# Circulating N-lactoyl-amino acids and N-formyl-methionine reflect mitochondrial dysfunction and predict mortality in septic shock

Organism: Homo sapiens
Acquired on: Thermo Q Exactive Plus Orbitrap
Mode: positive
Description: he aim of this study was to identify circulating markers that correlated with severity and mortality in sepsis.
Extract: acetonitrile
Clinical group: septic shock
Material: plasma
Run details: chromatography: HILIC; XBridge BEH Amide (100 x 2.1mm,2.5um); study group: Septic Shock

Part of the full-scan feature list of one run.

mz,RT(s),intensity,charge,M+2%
593.973,355,3.9e5,-,-
745.998,355,3.7e5,-,-
292.976,355,3.4e5,-,-
552.972,355,3.4e5,-,-
541.951,355,3.2e5,-,-
212.972,355,2.9e5,-,-
716.978,356,2.8e5,-,-
214.056,356,2.3e5,-,-
675.977,356,2.1e5,-,-
282.044,357,7.3e5,-,-
364.047,357,6.5e5,-,-
84.556,357,3.9e5,-,-
110.071,357,3.3e5,-,-
879.964,357,2.8e5,-,-
314.020,358,1.1e6,-,-
340.991,358,8.0e5,-,-
257.009,358,5.3e5,-,-
645.042,358,4.5e5,-,-
504.998,358,4.5e5,-,-
478.025,358,3.5e5,-,-
838.963,358,3.4e5,-,-
396.023,358,3.3e5,-,-
669.003,358,2.8e5,-,-
258.988,358,2.6e5,-,-
985.428,358,1.9e5,-,-
606.956,358,1.9e5,-,-
313.143,358,1.8e5,-,-
399.033,359,1.1e6,-,-
481.036,359,8.7e5,-,-
563.038,359,7.9e5,-,-
105.028,359,6.4e5,-,-
232.017,359,5.2e5,-,-
269.145,359,4.7e5,-,-
106.050,359,3.0e5,-,-
603.985,359,2.3e5,-,-
90.977,361,9.1e5,-,-
155.043,361,6.2e5,-,-
105.005,361,5.1e5,-,-
422.994,361,4.8e5,-,-
341.031,361,4.6e5,-,-
259.028,361,4.5e5,-,-
984.925,361,4.1e5,-,-
524.952,361,2.5e5,-,-
175.006,361,2.2e5,-,-
423.034,361,2.1e5,-,-
128.970,361,1.9e5,-,-
168.100,362,7.4e5,-,-
250.102,362,4.7e5,-,-
133.061,362,3.8e5,-,-
850.943,362,2.5e5,-,-
751.398,362,2.0e5,-,-
534.411,362,2.0e5,-,-
171.149,362,1.8e5,-,-
750.897,363,6.6e5,-,-
481.429,363,3.6e5,-,-
106.971,363,3.0e5,-,-
520.945,363,2.7e5,-,-
996.906,363,2.3e5,-,-
187.018,363,2.0e5,-,-
313.026,363,1.9e5,-,-
130.958,364,9.4e5,-,-
615.912,364,8.5e5,-,-
668.894,364,8.3e5,-,-
779.918,364,8.2e5,-,-
697.915,364,8.0e5,-,-
645.936,364,7.7e5,-,-
520.919,364,7.1e5,-,-
861.922,364,7.0e5,-,-
820.920,364,6.9e5,-,-
492.907,364,6.1e5,-,-
563.432,364,5.3e5,-,-
728.915,364,5.0e5,-,-
645.435,364,5.0e5,-,-
439.925,364,4.2e5,-,-
791.899,364,4.2e5,-,-
469.448,364,4.1e5,-,-
709.895,364,3.8e5,-,-
422.885,364,3.6e5,-,-
564.909,364,3.3e5,-,-
844.881,364,3.1e5,-,-
356.913,364,2.7e5,-,-
706.933,364,2.3e5,-,-
766.929,364,1.8e5,-,-
832.900,365,1.0e6,-,-
738.917,365,9.7e5,-,-
656.913,365,9.1e5,-,-
533.909,365,9.0e5,-,-
574.911,365,7.5e5,-,-
902.922,365,7.0e5,-,-
850.442,365,6.7e5,-,-
727.438,365,6.4e5,-,-
943.924,365,5.5e5,-,-
627.892,365,5.0e5,-,-
542.928,365,4.8e5,-,-
873.902,365,4.6e5,-,-
810.917,365,4.1e5,-,-
522.430,365,4.1e5,-,-
821.420,365,3.4e5,-,-
318.901,365,3.0e5,-,-
378.921,365,2.9e5,-,-
451.906,365,2.6e5,-,-
469.935,365,2.3e5,-,-
885.883,365,2.2e5,-,-
170.092,365,2.1e5,-,-
874.402,365,1.7e5,-,-
384.073,366,1.0e6,-,-
302.070,366,8.8e5,-,-
192.024,366,7.8e5,-,-
214.006,366,7.6e5,-,-
176.103,366,6.9e5,-,-
105.029,366,6.6e5,-,-
228.992,366,6.3e5,-,-
768.439,366,5.1e5,-,-
296.009,366,4.4e5,-,-
148.060,366,4.2e5,-,-
548.079,366,3.6e5,-,-
684.925,366,3.1e5,-,-
739.417,366,2.7e5,-,-
973.947,366,2.4e5,-,-
296.918,366,2.1e5,-,-
616.413,366,1.8e5,-,-
190.003,366,1.8e5,-,-
756.459,367,1.0e6,2,-
182.115,367,8.1e5,-,-
624.930,367,5.1e5,-,-
868.957,367,4.3e5,-,-
105.042,367,3.7e5,-,-
926.884,367,3.7e5,-,-
104.977,367,3.3e5,-,-
466.076,367,3.0e5,-,-
399.927,367,2.8e5,-,-
415.960,367,2.7e5,-,-
308.990,367,2.5e5,-,-
710.398,367,2.0e5,-,-
264.119,369,9.3e5,-,-
518.966,369,8.9e5,-,-
187.007,369,7.0e5,-,-
105.005,369,5.6e5,-,-
84.556,369,4.8e5,-,-
964.957,369,2.9e5,-,-
903.424,369,2.9e5,-,-
540.973,370,9.4e5,-,-
104.980,370,7.8e5,-,-
268.975,370,7.6e5,-,-
268.947,370,6.7e5,-,-
105.000,370,5.8e5,-,-
269.044,370,4.6e5,-,-
815.000,370,4.3e5,-,-
633.954,370,4.2e5,-,-
436.012,370,4.1e5,-,-
556.009,370,3.9e5,-,-
187.013,370,3.7e5,-,-
897.003,370,3.3e5,-,-
528.492,370,2.9e5,-,-
705.956,370,2.7e5,-,-
442.950,370,2.4e5,-,-
546.956,370,2.1e5,-,-
187.032,370,1.8e5,-,-
785.479,371,1.0e6,-,-
879.463,371,5.3e5,-,-
226.976,371,4.4e5,-,-
187.025,371,3.4e5,-,-
973.447,371,3.2e5,-,-
598.990,371,2.8e5,-,-
751.963,371,1.9e5,-,-
581.474,371,1.7e5,-,-
931.944,372,1.0e6,1,-
937.004,372,9.6e5,-,-
797.460,372,9.1e5,-,-
592.452,372,8.4e5,2,-
761.518,372,8.1e5,-,-
646.912,372,6.2e5,-,-
809.441,372,5.4e5,2,-
937.505,372,5.4e5,-,-
597.512,372,4.3e5,-,-
444.985,372,3.8e5,-,-
427.945,372,3.8e5,-,-
862.422,372,3.7e5,-,-
186.911,372,3.4e5,-,-
481.931,372,3.2e5,-,-
434.984,372,3.1e5,-,-
824.970,372,3.0e5,-,-
543.981,372,2.9e5,-,-
575.977,372,2.8e5,-,-
73.551,372,2.2e5,-,-
89.880,372,1.5e5,-,-
786.955,373,1.1e6,1,-
674.456,373,1.0e6,-,-
814.500,373,9.7e5,-,-
660.964,373,9.5e5,-,-
715.457,373,9.0e5,2,-
486.489,373,8.0e5,-,-
884.022,373,7.8e5,-,-
84.556,373,7.2e5,-,-
78.107,373,7.1e5,-,-
867.482,373,7.0e5,-,-
949.486,373,6.5e5,2,-
896.502,373,6.4e5,-,-
742.968,373,6.3e5,-,-
966.023,373,5.9e5,2,-
